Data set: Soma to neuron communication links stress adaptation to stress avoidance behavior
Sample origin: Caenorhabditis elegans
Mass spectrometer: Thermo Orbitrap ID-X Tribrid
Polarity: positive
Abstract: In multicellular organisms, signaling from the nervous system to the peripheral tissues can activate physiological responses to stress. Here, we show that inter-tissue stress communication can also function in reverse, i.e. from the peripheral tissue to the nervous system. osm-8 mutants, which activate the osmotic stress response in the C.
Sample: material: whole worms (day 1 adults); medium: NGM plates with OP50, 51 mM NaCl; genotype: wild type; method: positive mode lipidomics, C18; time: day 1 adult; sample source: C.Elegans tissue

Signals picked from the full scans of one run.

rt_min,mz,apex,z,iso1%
3.51,636.3870,2.3e5,-,-
3.51,531.6606,2.2e5,3,102
3.51,772.4544,1.9e5,-,-
3.54,576.3319,2.4e6,1,44
3.54,672.4234,2.2e6,1,38
3.54,548.3005,2.2e6,1,38
3.54,589.3271,1.4e6,1,34
3.54,439.3895,7.9e5,1,30
3.54,655.3981,4.7e5,2,80
3.54,337.2737,4.0e5,-,-
3.54,872.5285,3.2e5,-,-
3.54,748.4556,3.2e5,-,-
3.54,816.4811,3.0e5,1,73
3.54,889.5267,2.6e5,-,-
3.56,618.3779,7.6e5,1,42
3.56,415.3205,7.4e5,-,-
3.56,786.4711,5.7e5,1,52
3.56,796.9873,5.5e5,2,85
3.56,352.3210,5.5e5,-,-
3.56,397.3099,5.4e5,-,-
3.56,900.5227,4.1e5,1,63
3.56,722.4598,2.6e5,-,-
3.56,431.3153,2.2e5,-,-
3.56,335.2945,2.1e5,-,-
3.56,747.4814,2.0e5,-,-
3.56,852.5013,2.0e5,-,-
3.56,824.5068,1.9e5,-,-
3.59,662.4030,2.0e6,1,39
3.59,648.4237,1.7e6,1,44
3.59,924.5222,3.2e5,1,60
3.59,446.3475,2.8e5,-,-
3.59,926.5383,2.8e5,1,62
3.59,910.5430,2.6e5,1,54
3.59,908.5281,2.3e5,-,-
3.61,892.5324,1.0e6,1,60
3.61,646.4078,9.5e5,1,42
3.61,664.4194,8.7e5,1,48
3.61,894.5485,8.1e5,1,51
3.61,608.3922,7.5e5,1,38
3.61,650.4027,6.7e5,1,45
3.61,528.4622,6.4e5,-,-
3.61,712.4145,6.2e5,2,67
3.61,884.5279,5.4e5,1,52
3.61,888.5233,4.0e5,-,-
3.61,748.4760,3.0e5,1,45
3.61,314.2689,2.9e5,-,-
3.61,407.3518,2.6e5,-,-
3.61,496.3400,2.6e5,-,-
3.61,465.3134,2.4e5,-,-
3.61,810.4917,2.4e5,-,-
3.61,844.4964,2.4e5,-,-
3.61,456.4047,2.3e5,-,-
3.61,426.3941,2.3e5,-,-
3.61,746.4598,2.1e5,-,-
3.61,882.5126,2.1e5,-,-
3.61,1423.8202,2.1e5,1,96
3.61,792.4811,2.0e5,-,-
3.61,836.5076,2.0e5,-,-
3.61,552.3286,2.0e5,-,-
3.64,447.3103,1.5e6,1,33
3.64,724.4549,5.9e5,-,-
3.64,346.2951,5.2e5,-,-
3.64,490.2904,4.7e5,-,-
3.64,311.2944,4.5e5,-,-
3.64,604.3609,3.7e5,1,52
3.64,872.5058,3.5e5,1,80
3.66,809.5393,2.1e6,2,87
3.66,540.0287,1.2e6,3,95
3.66,902.5384,1.2e6,-,-
3.66,563.3639,6.1e5,3,119
3.66,619.7462,4.4e5,3,153
3.66,887.5470,3.6e5,1,82
3.66,929.1154,3.4e5,2,113
3.66,854.5178,2.8e5,-,-
3.66,661.4268,2.4e5,-,-
3.66,405.5242,2.3e5,-,-
3.66,379.3205,1.9e5,-,-
3.69,725.9692,1.5e6,2,50
3.69,483.6465,1.3e6,3,86
3.69,874.5223,1.2e6,1,58
3.69,866.5175,7.3e5,1,52
3.69,844.5350,6.6e5,1,70
3.69,690.4337,6.1e5,1,47
3.69,828.5015,3.1e5,-,-
3.69,846.5126,2.6e5,1,54
3.69,932.5487,2.5e5,-,-
3.69,860.5290,2.1e5,-,-
3.69,630.3758,1.9e5,-,-
3.69,337.3100,1.9e5,-,-
3.71,890.5165,1.7e6,1,57
3.71,772.4753,4.0e5,-,-
3.71,716.3561,3.3e5,-,-
3.71,856.5110,2.7e5,-,-
3.71,420.3319,2.6e5,-,-
3.71,744.4802,2.5e5,-,-
3.71,381.3361,2.4e5,-,-
3.71,905.5575,2.2e5,-,-
3.71,688.4182,1.9e5,-,-
3.74,504.3893,2.1e6,1,28
3.74,481.3133,2.0e6,1,24
3.74,459.3314,1.9e6,1,28
3.74,662.4389,1.9e6,1,36
3.74,738.4255,1.8e6,1,39
3.74,381.2997,1.7e6,1,24
3.74,659.2870,1.4e6,1,39
3.74,1290.6294,1.4e6,-,-
3.74,312.2896,1.3e6,-,-
3.74,695.3579,1.2e6,1,39
3.74,251.2368,9.1e5,-,-
3.74,850.5225,8.4e5,1,52
3.74,351.2892,7.5e5,1,27
3.74,517.3845,7.2e5,-,-
3.74,903.5420,6.8e5,1,64
3.74,464.3133,6.0e5,-,-
3.74,399.3102,4.6e5,-,-
3.74,396.3471,4.4e5,-,-
3.74,502.3735,3.9e5,-,-
3.74,754.4205,3.7e5,-,-
3.74,710.3946,3.6e5,-,-
3.74,842.5171,3.2e5,1,55
3.74,368.3158,3.2e5,-,-
3.74,546.4362,2.9e5,-,-
3.74,708.4213,2.8e5,-,-
3.74,860.4905,2.3e5,1,43
3.74,756.4805,1.9e5,-,-
3.74,484.4360,1.9e5,-,-
3.77,466.3290,9.1e5,-,-
3.77,622.4086,4.5e5,-,-
3.77,832.5337,4.0e5,-,-
3.77,284.2946,3.1e5,-,-
3.77,636.4240,2.5e5,-,-
3.77,428.3368,2.0e5,-,-
3.79,321.2423,2.1e6,1,24
3.79,558.3526,1.8e6,-,-
3.79,1448.9248,1.4e6,1,100
3.79,320.2582,1.3e6,-,-
3.79,469.2923,9.2e5,1,44
3.79,315.2528,8.7e5,-,-
3.79,283.2630,8.5e5,-,-
3.79,464.3367,7.2e5,-,-
3.79,698.4387,6.6e5,1,42
3.79,886.5436,6.3e5,-,-
3.79,505.3636,5.0e5,1,39
3.79,812.5073,4.5e5,1,55
3.79,736.4755,4.3e5,1,63
3.79,722.4600,3.8e5,-,-
3.79,638.4026,3.7e5,-,-
3.79,362.9866,3.4e5,-,-
3.79,353.3050,2.8e5,-,-
3.79,265.2524,2.6e5,-,-
3.79,534.4149,2.5e5,-,-
3.79,365.2661,2.3e5,-,-
3.82,492.3681,1.7e6,1,33
3.82,818.4967,8.8e5,1,48
3.82,800.4857,4.8e5,1,54
3.82,536.3439,3.0e5,-,-
3.82,948.5439,2.9e5,1,50
3.82,522.3179,2.9e5,-,-
3.82,750.4708,2.6e5,1,51
3.82,592.3598,2.0e5,-,-
3.82,898.5436,1.9e5,-,-
3.84,634.4075,2.3e6,1,36
3.84,1279.7783,1.7e6,1,83
3.84,868.5331,1.4e6,1,52
3.84,415.3205,9.4e5,-,-
3.84,338.3416,6.1e5,-,-
3.84,644.3917,5.0e5,1,41
3.84,688.4550,4.5e5,1,44
3.84,427.2639,4.3e5,3,108
3.84,355.3681,3.5e5,-,-
3.84,330.3366,2.9e5,-,-
3.84,356.3522,2.8e5,-,-
3.84,672.5254,2.4e5,-,-
3.87,712.4545,1.0e6,1,43
3.87,407.2554,6.5e5,-,-
3.87,660.4233,5.4e5,-,-
3.87,838.5226,5.2e5,1,57
3.87,704.4495,5.2e5,1,45
3.87,354.3365,4.8e5,-,-
3.87,482.4314,4.5e5,-,-
3.87,594.3761,3.4e5,-,-
3.87,896.5623,3.2e5,1,53
3.87,900.5590,2.2e5,-,-
3.87,692.4489,2.2e5,-,-
3.87,608.3551,1.9e5,-,-
3.89,454.3889,9.2e5,1,30
3.89,674.4390,6.0e5,1,48
3.89,938.5763,4.0e5,2,121
3.89,796.9870,3.9e5,2,69
3.89,522.3549,3.8e5,-,-
3.89,397.3423,3.5e5,-,-
3.89,826.5228,3.4e5,-,-
3.89,626.0532,2.4e5,3,130
3.89,730.4654,2.3e5,-,-
3.89,299.2579,2.3e5,-,-
3.89,788.5069,1.9e5,-,-
3.92,1069.6814,6.0e5,1,64
3.92,535.3441,5.1e5,-,-
3.92,794.4968,4.6e5,1,47
3.92,888.5638,4.0e5,2,71
3.92,444.4045,3.1e5,-,-
3.92,816.5010,2.9e5,1,49
3.92,480.3081,2.6e5,-,-
3.92,890.5392,2.5e5,-,-
3.92,650.4389,2.3e5,-,-
3.92,628.4993,2.2e5,-,-
3.92,776.4863,2.0e5,-,-
3.94,876.5387,7.0e5,1,57
3.94,854.0028,4.0e5,2,80
3.94,803.9950,2.9e5,2,117
3.94,800.5070,1.9e5,-,-
3.97,714.4716,6.8e5,1,36
3.97,832.5121,4.9e5,1,54
3.97,820.5124,4.4e5,-,-
3.97,916.5544,4.2e5,1,65
3.97,858.5487,4.0e5,1,47
3.97,466.4001,3.6e5,-,-
3.97,584.4732,2.8e5,-,-
3.97,256.2635,2.4e5,-,-
3.97,1071.2070,2.3e5,-,-
3.97,714.1390,2.1e5,-,-
3.97,814.5018,2.1e5,-,-
3.97,987.6372,2.0e5,-,-
3.97,882.5480,2.0e5,-,-
3.99,676.4182,8.1e5,1,41
3.99,986.1316,5.3e5,2,113
3.99,546.3529,5.1e5,-,-
3.99,828.5385,4.3e5,1,57
3.99,678.4346,4.3e5,1,47
3.99,512.4674,3.0e5,-,-
3.99,436.3897,2.8e5,-,-
3.99,592.3969,2.8e5,-,-
3.99,764.4861,2.7e5,1,47
3.99,776.5075,2.0e5,-,-
4.02,326.3053,1.1e6,-,-
4.02,508.3395,1.1e6,-,-
4.02,632.3920,5.7e5,1,39
4.02,353.3413,5.1e5,1,30
4.02,622.4080,4.2e5,-,-
4.02,878.5538,4.1e5,1,47
4.02,540.4468,3.9e5,1,29
4.02,782.4971,2.0e5,1,58
4.04,452.3135,1.1e6,-,-
4.04,856.5332,8.2e5,1,55
4.04,424.4260,2.3e5,-,-
4.07,726.4703,1.8e6,1,44
4.07,852.5381,1.5e6,1,52
4.07,347.2943,4.8e5,-,-
4.07,496.4207,4.0e5,1,25
4.07,329.2838,3.1e5,-,-
4.07,423.3831,2.1e5,-,-
4.07,566.3444,1.9e5,-,-
4.09,523.3239,2.0e6,1,32
4.09,448.3631,1.3e6,1,23
4.09,559.3951,1.3e6,1,37
4.09,453.3184,1.1e6,1,15
4.09,951.1289,1.1e6,2,118
4.09,501.3422,1.0e6,-,-
4.09,588.4469,8.9e5,1,33
4.09,454.3299,7.5e5,-,-
4.09,441.3209,7.3e5,-,-
4.09,331.2056,7.1e5,-,-
4.09,634.4219,6.8e5,3,136
4.09,431.3366,5.4e5,-,-
4.09,814.5229,5.3e5,1,47
4.09,535.3442,5.0e5,2,44
4.09,384.3472,4.5e5,-,-
4.09,544.3844,3.8e5,-,-
4.09,476.3194,3.3e5,-,-
4.09,381.2996,3.2e5,-,-
4.09,602.4624,2.8e5,-,-
4.09,476.0679,2.7e5,2,55
4.09,440.4097,2.6e5,-,-
4.09,816.5387,2.3e5,-,-
4.09,347.2263,2.3e5,-,-
4.12,578.0394,1.3e6,3,107
4.12,413.3260,9.4e5,-,-
4.12,1069.6814,7.5e5,1,63
4.12,830.5177,6.9e5,1,60
4.12,442.3890,4.9e5,1,29
4.12,504.3061,4.8e5,-,-
4.12,476.3945,4.2e5,-,-
4.12,821.5159,2.7e5,-,-
4.15,700.4545,1.9e6,1,43
4.15,872.5628,6.7e5,1,51
4.15,728.4861,6.6e5,1,48
4.15,676.4545,5.7e5,1,40
4.15,454.4001,4.5e5,-,-
4.15,522.3914,4.2e5,-,-
4.15,452.3944,3.1e5,-,-
4.15,770.4962,2.3e5,-,-
4.17,900.5342,1.3e6,1,52
4.17,508.3395,9.8e5,1,48
4.17,567.3639,5.9e5,2,50
4.17,1133.7206,5.6e5,1,64
4.17,411.3580,4.2e5,-,-
4.17,450.7709,3.3e5,2,84
4.20,880.5088,4.9e5,1,64
4.20,862.5044,3.2e5,1,50
4.20,1080.6681,2.9e5,-,-
4.20,720.4463,2.2e5,-,-
4.20,738.4705,2.2e5,-,-
4.20,750.4913,2.0e5,-,-
4.22,822.5284,4.3e5,-,-
4.22,846.5493,4.2e5,-,-
4.22,478.3291,3.6e5,-,-
4.22,579.0425,2.6e5,-,-
4.22,504.3895,2.5e5,-,-
4.22,860.5645,2.4e5,1,60
4.22,684.4232,2.0e5,-,-
4.25,480.4158,5.0e5,-,-
4.25,434.0321,3.4e5,-,-
4.25,433.7813,2.5e5,-,-
4.25,778.5030,2.3e5,1,44
4.25,606.4125,1.9e5,-,-
4.27,521.6571,9.0e5,3,82
4.27,415.3206,2.7e5,-,-
4.27,391.4948,2.4e5,-,-
4.27,702.4684,2.3e5,-,-
4.30,538.3866,1.1e6,1,33
4.30,890.5163,3.3e5,-,-
4.30,758.4967,2.7e5,1,40
4.30,939.0781,2.5e5,-,-
4.30,720.7804,2.5e5,-,-
4.30,718.4652,2.4e5,-,-
4.30,842.5541,2.2e5,1,57
4.30,622.3708,2.0e5,-,-
4.30,1080.1660,2.0e5,-,-
4.32,834.5279,1.3e6,1,57
4.32,816.5175,6.8e5,1,53
4.32,830.5539,5.2e5,1,52
4.32,995.5924,2.8e5,2,90
4.32,1127.7216,2.1e5,2,114
4.32,398.3629,2.1e5,-,-
4.35,796.5123,7.8e5,1,46
4.35,608.3920,3.7e5,-,-
4.35,688.4549,3.6e5,1,37
4.35,398.3991,3.5e5,-,-
4.35,792.5383,2.6e5,1,54
4.35,752.1495,2.4e5,3,181
4.37,840.5385,5.5e5,1,43
4.37,654.3321,3.1e5,-,-
4.37,431.3842,2.9e5,-,-
4.40,860.5432,2.1e6,1,54
4.40,399.3104,1.4e6,1,22
4.40,510.3917,8.0e5,1,30
4.40,444.3683,6.5e5,-,-
4.40,421.2923,2.7e5,-,-
4.40,847.5524,2.4e5,-,-
4.40,776.5436,2.3e5,1,46
4.40,287.1853,2.1e5,-,-
4.42,496.3398,1.0e6,-,-
4.42,874.5803,3.4e5,1,74
4.42,672.4232,2.4e5,-,-
4.45,355.2268,3.9e5,-,-
4.45,468.4047,3.7e5,-,-
4.45,823.5315,2.4e5,-,-
4.45,945.5845,2.1e5,2,113
4.45,760.5124,2.0e5,1,53
4.50,766.5016,8.8e5,1,46
4.50,488.3113,7.2e5,-,-
4.50,646.4075,5.0e5,1,43
4.50,882.5249,2.0e5,1,59
4.53,492.3446,4.2e5,-,-
4.55,740.4860,8.0e5,1,47
4.55,886.5786,2.2e5,-,-
4.55,754.5015,1.9e5,-,-
4.58,496.3397,1.4e6,1,25
4.58,490.3268,7.5e5,-,-
4.58,784.5123,5.8e5,1,46
4.58,340.3210,3.5e5,-,-
4.58,353.3050,3.4e5,-,-
4.58,792.5182,2.5e5,1,43
4.58,546.8626,2.3e5,2,106
4.58,482.3605,1.9e5,-,-
4.60,842.5327,1.9e6,1,58
4.60,382.3679,1.8e6,-,-
4.60,1008.1448,1.5e6,2,129
4.60,399.3104,1.3e6,1,25
4.60,854.5538,1.1e6,1,51
4.60,672.4328,7.7e5,1,40
4.60,673.1011,7.2e5,-,-
4.60,818.5545,6.1e5,1,55
4.60,728.8144,5.5e5,3,105
4.60,444.3683,5.5e5,-,-
4.60,1092.7184,5.2e5,2,136
4.60,676.9334,5.1e5,2,78
4.60,810.5279,5.1e5,1,60
4.60,547.1135,4.7e5,-,-
4.60,421.2925,3.6e5,-,-
4.60,505.0777,2.8e5,-,-
4.60,864.5142,2.3e5,1,77
4.63,870.5487,1.9e6,1,55
4.63,564.4023,7.0e5,1,30
4.63,504.8268,3.6e5,-,-
4.63,504.5760,2.3e5,-,-
4.63,768.5169,2.0e5,-,-
4.65,474.3134,8.4e5,1,30
4.65,519.3710,5.8e5,-,-
4.65,385.2373,3.4e5,-,-
